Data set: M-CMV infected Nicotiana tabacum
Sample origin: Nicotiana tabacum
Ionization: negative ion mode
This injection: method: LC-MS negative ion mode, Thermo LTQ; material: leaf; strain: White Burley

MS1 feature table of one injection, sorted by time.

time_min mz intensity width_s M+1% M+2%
3.81 819.3 4.7e3 2 - -
3.81 313.2 1.6e3 4 - -
3.81 408.4 1.5e3 2 - -
3.81 314.5 1.3e3 8 - -
3.81 666.6 1.2e3 1 - -
3.81 419.3 1.1e3 3 - -
3.82 401.2 6.9e3 3 23 17
3.82 329.3 5.2e3 2 - -
3.82 833.5 1.3e3 3 - -
3.82 873.2 1.2e3 3 - -
3.82 546.6 1.0e3 2 - -
3.82 319.5 7.2e2 3 - -
3.82 857.3 4.8e3 2 53 18
3.82 345.2 3.0e3 2 - -
3.82 417.3 1.8e3 2 33 -
3.82 878.9 1.5e3 2 55 -
3.82 825.5 1.1e3 3 61 -
3.82 686.5 8.6e2 11 - -
3.83 339.3 2.7e3 2 - -
3.83 685.2 9.6e2 3 - -
3.85 357.2 3.9e3 2 - -
3.86 433.3 1.5e3 2 - -
3.86 581.4 1.3e3 4 42 -
3.86 488.4 1.1e3 7 - -
3.86 391.2 1.1e3 3 - -
3.86 743.5 1.0e3 3 - -
3.86 474.2 9.3e2 4 - -
3.86 871.7 9.0e2 5 - -
3.86 452.5 8.5e2 3 - -
3.86 369.2 5.9e3 2 31 -
3.86 343.3 3.4e3 4 - -
3.86 429.3 2.9e3 2 - -
3.86 301.2 2.5e3 2 28 -
3.86 487.3 2.0e3 2 - -
3.86 405.2 1.3e3 3 33 -
3.86 285.2 1.2e3 3 - -
3.86 453.3 1.2e3 3 - -
3.86 368.4 1.0e3 4 - -
3.86 288.2 9.0e2 2 - -
3.86 432.3 7.9e2 8 - -
3.86 366.5 7.8e2 5 - -
3.86 314.2 7.3e2 6 - -
3.86 410.3 7.1e2 11 - -
3.87 821.3 3.2e3 3 51 16
3.87 220.2 1.4e3 3 - -
3.87 467.3 1.4e3 12 - -
3.87 372.7 1.3e3 5 - -
3.87 473.4 1.2e3 3 - -
3.87 468.4 9.2e2 4 - -
3.87 217.1 9.0e2 6 - -
3.87 771.3 8.2e2 4 - -
3.88 267.2 4.7e3 2 23 -
3.88 485.3 4.0e3 3 28 -
3.88 315.1 2.7e3 6 - -
3.88 587.0 1.6e3 3 - -
3.88 532.9 1.2e3 4 - -
3.89 449.2 6.8e3 3 23 -
3.89 827.4 2.1e3 2 44 25
3.89 565.0 1.8e3 6 - -
3.89 542.5 1.6e3 4 55 -
3.89 471.3 1.1e3 10 - -
3.89 316.3 1.1e3 3 - -
3.89 590.4 1.0e3 3 - -
3.89 636.6 8.0e2 4 - -
3.89 513.3 7.2e2 18 - -
3.90 540.4 8.0e2 9 - -
3.90 344.4 8.0e2 8 - -
3.90 312.3 7.6e2 7 - -
3.91 659.4 9.9e2 5 63 -
3.91 146.1 3.9e3 34 - -
3.91 277.2 1.7e3 4 - -
3.91 377.2 1.5e3 7 - -
3.91 437.2 1.1e3 4 42 -
3.91 222.2 1.1e3 6 - -
3.91 734.2 1.0e3 3 - -
3.91 427.2 7.3e2 4 - -
3.92 467.4 1.2e3 7 - -
3.92 519.3 7.3e2 23 - -
3.93 444.3 2.2e3 2 - -
3.93 340.3 1.6e3 3 - -
3.93 245.1 1.2e3 6 - -
3.93 661.5 1.2e3 2 40 -
3.93 280.3 1.1e3 4 - -
3.93 629.3 9.1e2 4 53 -
3.93 628.8 7.6e2 5 - -
3.94 413.3 3.3e3 2 33 -
3.94 527.3 8.7e2 3 - -
3.94 426.3 7.9e2 6 - -
3.95 300.3 4.0e3 2 - -
3.95 803.3 2.6e3 2 - -
3.95 249.1 2.6e3 4 - -
3.95 301.1 2.5e3 3 - -
3.95 254.6 2.3e3 13 - -
3.95 631.5 1.8e3 2 41 -
3.95 424.4 1.4e3 5 - -
3.95 598.5 8.7e2 7 - -
3.96 463.3 1.2e3 9 39 -
3.96 835.3 1.1e3 4 - -
3.96 623.4 9.2e2 4 47 -
3.96 460.3 7.5e2 4 - -
3.96 837.5 9.4e2 3 - -
3.96 549.0 8.2e2 4 - -
3.97 517.4 1.7e3 4 - -
3.97 536.5 1.0e3 3 - -
3.97 579.4 7.5e2 17 - -
3.98 389.3 3.6e3 4 - -
3.98 841.4 2.4e3 4 52 -
3.98 409.3 2.3e3 3 - -
3.98 310.3 9.9e2 6 - -
3.98 469.4 8.9e2 3 - -
3.99 489.4 3.8e3 3 32 -
3.99 239.1 2.3e3 2 - -
3.99 354.3 2.0e3 2 - -
3.99 369.2 1.3e3 3 - -
3.99 499.3 1.0e3 11 - -
3.99 575.7 7.9e2 4 - -
3.99 190.2 7.3e2 17 - -
3.99 737.5 7.1e2 6 - -
4.00 805.3 4.9e3 2 47 19
4.00 563.3 2.8e3 3 - -
4.00 425.2 2.5e3 3 - -
4.00 849.5 1.3e3 3 - -
4.00 470.5 1.1e3 8 - -
4.00 634.5 9.6e2 7 - -
4.00 387.2 9.3e2 9 - -
4.00 501.3 9.0e2 8 - -
4.01 889.1 2.1e3 3 54 -
4.01 426.3 1.5e3 3 - -
4.01 82.4 1.1e3 7 - -
4.01 834.4 9.4e2 4 - -
4.01 247.0 7.3e2 13 - -
4.01 198.1 5.6e3 4 - -
4.01 256.3 4.8e3 2 21 -
4.01 290.3 2.6e3 2 - -
4.01 229.0 2.4e3 17 - -
4.01 474.5 1.3e3 4 - -
4.01 291.2 1.3e3 2 - -
4.01 542.3 1.1e3 9 - -
4.01 462.3 1.0e3 3 - -
4.01 390.4 9.6e2 8 - -
4.01 530.4 7.7e2 6 - -
4.02 585.4 9.7e2 6 - -
4.02 616.5 8.5e2 3 - -
4.03 472.4 2.6e3 5 - -
4.03 673.4 1.7e3 3 36 -
4.03 299.2 1.5e3 4 - -
4.03 473.3 1.4e3 5 - -
4.03 406.3 9.4e2 3 - -
4.03 273.0 9.2e2 13 - -
4.04 491.4 2.3e3 5 - -
4.04 430.3 1.7e3 2 - -
4.04 455.3 1.4e3 3 - -
4.04 356.4 1.3e3 3 - -
4.04 577.3 1.2e3 11 58 -
4.04 451.3 1.0e3 7 - -
4.04 532.5 7.7e2 6 - -
4.04 412.2 7.4e2 4 - -
4.05 289.2 4.0e3 2 - -
4.05 457.4 2.2e3 2 38 -
4.05 577.5 1.9e3 3 39 -
4.05 395.3 1.3e3 3 - -
4.05 602.7 8.3e2 5 - -
4.05 613.4 8.1e2 2 - -
4.05 608.3 8.1e2 6 - -
4.06 564.3 2.2e3 2 39 29
4.06 285.3 1.7e3 2 - -
4.06 440.3 1.3e3 4 - -
4.06 324.2 1.0e3 8 - -
4.06 509.3 9.9e2 6 - -
4.06 271.2 9.2e2 12 - -
4.06 272.3 8.9e2 9 - -
4.06 645.4 8.9e2 7 - -
4.06 398.6 7.3e2 12 - -
4.06 265.1 3.6e3 2 26 -
4.06 603.4 3.1e3 4 46 20
4.06 264.4 2.5e3 3 - -
4.06 348.3 1.2e3 6 - -
4.06 453.3 1.2e3 2 - -
4.06 967.0 1.1e3 3 - -
4.06 441.3 9.6e2 9 - -
4.06 719.4 8.9e2 4 60 -
4.06 628.3 8.1e2 3 - -
4.07 340.4 1.5e3 3 - -
4.07 303.3 1.4e3 3 - -
4.07 370.3 1.0e3 7 - -
4.07 802.9 8.9e2 7 - -
4.07 273.1 8.8e2 9 - -
4.07 492.4 8.3e2 7 - -
4.07 651.4 7.5e2 3 - -
4.07 561.4 7.4e2 9 - -
4.08 339.2 3.3e3 4 - -
4.08 323.2 2.7e3 8 - -
4.08 281.3 2.4e3 6 - -
4.08 993.5 1.8e3 3 - -
4.08 393.3 1.5e3 2 33 -
4.09 111.2 2.3e3 4 - -
4.09 470.4 1.1e3 6 - -
4.09 335.1 8.0e2 3 - -
4.10 820.0 1.1e3 4 - -
4.10 831.4 1.1e3 5 - -
4.10 535.4 9.6e2 4 - -
4.10 480.5 8.9e2 5 - -
4.10 399.3 8.8e2 8 - -
4.10 282.4 8.3e2 8 - -
4.10 465.4 7.5e2 9 - -
4.11 655.4 1.1e3 4 - -
4.11 443.3 9.1e2 2 - -
4.11 314.4 8.2e2 9 - -
4.11 298.3 7.4e2 11 - -
4.11 343.3 2.1e3 2 - -
4.11 459.3 1.6e3 3 - -
4.11 294.2 1.5e3 3 - -
4.12 828.5 4.0e3 5 10 -
4.12 603.3 2.4e3 2 - -
4.12 345.2 2.2e3 4 - -
4.12 493.4 1.2e3 2 - -
4.12 521.1 1.2e3 3 - -
4.12 422.4 1.1e3 3 - -
4.12 587.1 8.3e2 4 - -
4.12 533.1 7.6e2 5 - -
4.12 478.3 7.1e2 5 - -
4.13 635.4 1.3e3 2 - -
4.13 715.1 1.3e3 2 - -
4.13 368.2 9.8e2 7 - -
4.13 545.5 8.9e2 5 - -
4.13 334.8 8.7e2 4 - -
4.13 712.1 8.5e2 4 55 -
4.14 96.2 1.7e3 8 - -
4.14 263.2 1.7e3 1 - -
4.14 712.4 1.2e3 6 40 -
4.14 307.3 1.0e3 4 - -
4.14 716.3 9.6e2 3 - -
4.14 421.3 9.4e2 9 - -
4.14 293.2 8.9e2 3 - -
4.14 316.4 7.7e2 5 - -
4.14 454.4 7.5e2 12 - -
4.15 317.1 3.7e3 3 - -
4.15 615.5 2.1e3 2 28 -
4.15 827.4 2.0e3 1 - -
4.15 205.1 1.9e3 3 - -
4.15 733.2 1.2e3 1 - -
4.15 311.2 1.2e3 4 - -
4.15 555.3 8.2e2 2 - -
4.15 485.4 8.2e2 5 - -
4.15 449.2 7.1e3 2 30 -
4.15 204.1 6.1e3 3 - -
4.15 433.2 1.5e3 8 40 -
4.15 338.2 1.5e3 2 - -
4.15 237.0 1.4e3 2 - -
4.15 402.3 1.1e3 2 - -
4.15 849.5 1.1e3 3 - -
4.15 439.3 7.4e2 26 - -
4.16 411.0 6.6e3 5 29 -
4.16 367.2 6.3e3 3 - -
4.16 459.4 3.9e3 2 26 -
4.16 390.1 3.2e3 3 - -
4.16 341.2 2.8e3 3 - -
4.16 699.5 1.9e3 3 61 -
4.16 607.4 1.2e3 4 - -
4.16 800.4 7.7e2 7 - -
4.17 365.1 5.9e3 2 29 -
4.17 144.2 3.0e3 66 - -
4.17 663.4 1.7e3 2 - -
4.17 392.4 1.6e3 3 - -
4.17 424.6 1.0e3 5 - -
4.17 693.4 9.9e2 2 - -
4.17 742.7 8.0e2 2 - -
4.17 218.2 7.4e2 15 - -
4.18 154.2 2.6e3 4 - -
4.18 722.6 1.8e3 3 - -
4.18 507.3 1.1e3 10 - -
4.18 446.5 1.8e3 4 - -
4.18 541.4 1.4e3 3 - -
4.18 533.2 1.3e3 2 - -
4.18 489.4 1.3e3 4 - -
4.18 604.3 1.0e3 6 - -
4.18 625.4 8.5e2 8 - -
4.19 323.3 4.4e3 3 - -
4.19 152.1 1.9e3 73 - -
4.19 313.1 1.4e3 3 - -
4.19 723.2 1.0e3 7 - -
4.19 532.5 1.0e3 3 - -
4.20 803.4 4.2e3 5 - -
4.20 334.1 4.2e3 2 - -
4.20 804.5 4.2e3 6 - -
4.20 275.2 2.0e3 2 - -
4.20 336.2 1.6e3 3 - -
4.20 354.3 1.2e3 3 - -
4.20 763.4 1.1e3 2 - -
4.20 568.8 1.0e3 3 - -
4.20 721.3 9.9e2 5 - -
4.20 393.1 1.4e3 6 - -
4.20 455.1 1.1e3 6 - -
4.20 514.3 9.4e2 6 - -
4.20 414.6 8.6e2 3 - -
4.20 405.4 7.9e2 7 - -
4.20 599.3 7.7e2 11 - -
4.21 203.1 7.1e3 2 - -
4.21 265.0 1.7e3 2 - -
4.21 427.4 1.5e3 2 - -
4.21 447.3 1.3e3 6 - -
4.21 391.2 1.3e3 3 - -
4.21 231.1 1.2e3 4 - -
4.21 428.4 9.8e2 2 - -
4.21 503.3 9.8e2 3 - -
4.21 527.3 8.2e2 3 - -
4.22 321.1 4.9e3 2 24 -
4.22 444.5 1.0e3 6 - -
4.22 221.1 1.0e3 5 - -
4.22 723.5 7.9e2 6 68 -
4.22 348.5 7.5e2 5 - -
4.22 665.3 7.4e2 7 - -
4.22 600.5 7.3e2 5 - -
4.23 645.3 9.9e2 5 - -
4.23 467.4 9.9e2 5 - -
4.23 627.4 8.8e2 5 - -
4.23 417.2 7.9e2 4 - -
4.23 454.2 7.5e2 5 - -
4.23 644.6 7.5e2 11 - -
4.24 801.3 1.5e3 4 48 -
4.24 425.3 1.5e3 3 - -
4.24 819.4 1.3e3 3 54 -
4.24 513.4 7.8e2 8 - -
4.25 603.3 2.7e3 3 - -
4.25 223.1 1.9e3 3 - -
4.25 617.3 1.2e3 2 - -
4.25 474.3 1.2e3 3 - -
4.25 273.2 1.2e3 1 - -
4.25 833.4 1.0e3 7 - -
4.25 831.4 9.3e2 5 67 -
4.25 547.4 8.8e2 7 - -
4.25 488.4 7.3e2 10 - -
4.25 341.2 2.9e3 3 - -
4.25 236.1 2.7e3 2 - -
4.25 195.1 1.7e3 2 - -
4.25 346.3 1.4e3 3 - -
4.25 371.3 1.1e3 7 - -
4.25 655.5 1.1e3 6 - -
4.25 643.5 9.9e2 6 - -
4.25 535.3 8.3e2 12 - -
4.25 799.6 7.1e2 5 - -
4.25 683.3 7.1e2 7 41 -
4.26 173.1 3.8e3 2 14 -
4.26 340.4 1.8e3 2 - -
4.26 356.4 1.6e3 5 - -
4.26 381.2 8.7e2 12 - -
4.26 263.1 7.1e2 13 - -
4.27 821.3 4.6e3 2 45 -
4.27 449.3 3.6e3 4 - -
4.27 254.5 2.0e3 13 - -
4.27 312.3 1.5e3 3 - -
4.27 458.3 8.9e2 7 - -
4.28 207.0 2.0e3 42 - -
4.28 500.6 1.1e3 3 - -
4.28 358.4 1.0e3 6 - -
4.28 335.3 1.0e3 5 - -
4.28 272.5 8.6e2 4 - -
4.29 550.9 4.4e3 2 - -
4.29 399.2 3.1e3 2 25 -
4.29 111.2 2.3e3 8 - -
4.29 375.3 1.6e3 4 - -
4.29 618.4 1.6e3 2 - -
4.29 619.4 1.0e3 3 - -
4.29 524.4 7.8e2 17 - -
4.29 451.4 1.6e3 4 - -
4.29 82.4 1.4e3 4 - -
4.29 961.5 1.2e3 4 50 -
4.29 344.4 1.2e3 8 - -
4.29 480.4 1.0e3 2 - -
4.29 523.4 7.5e2 4 - -
4.30 376.3 1.8e3 2 - -
4.30 280.5 1.4e3 2 - -
4.30 429.3 1.1e3 6 - -
4.30 452.5 9.6e2 4 - -
4.30 771.5 8.5e2 3 - -
4.30 388.5 8.4e2 9 - -
4.30 342.6 8.3e2 4 - -
4.31 325.3 5.0e3 3 - -
4.31 498.4 1.2e3 3 - -
4.31 967.4 1.0e3 3 71 -
4.31 287.2 1.0e3 4 - -
4.32 281.3 3.5e3 4 30 -
4.32 559.4 1.7e3 3 44 -
4.32 251.0 1.2e3 15 - -
4.32 352.3 1.0e3 2 - -
4.32 385.3 8.4e2 7 - -
4.33 96.1 2.0e3 8 - -
4.33 714.9 1.8e3 2 - -
4.33 487.4 1.8e3 2 - -
4.33 354.3 1.6e3 3 - -
4.33 793.4 1.3e3 2 - -
4.33 314.4 1.2e3 2 - -
4.33 629.4 1.2e3 3 51 -
4.33 562.3 1.1e3 4 - -
4.33 563.3 7.9e2 9 - -
4.33 407.1 7.7e2 4 - -
4.33 575.5 7.4e2 8 - -
4.34 513.4 3.6e3 2 46 28
4.34 383.1 1.5e3 3 - -
4.34 338.3 1.5e3 3 - -
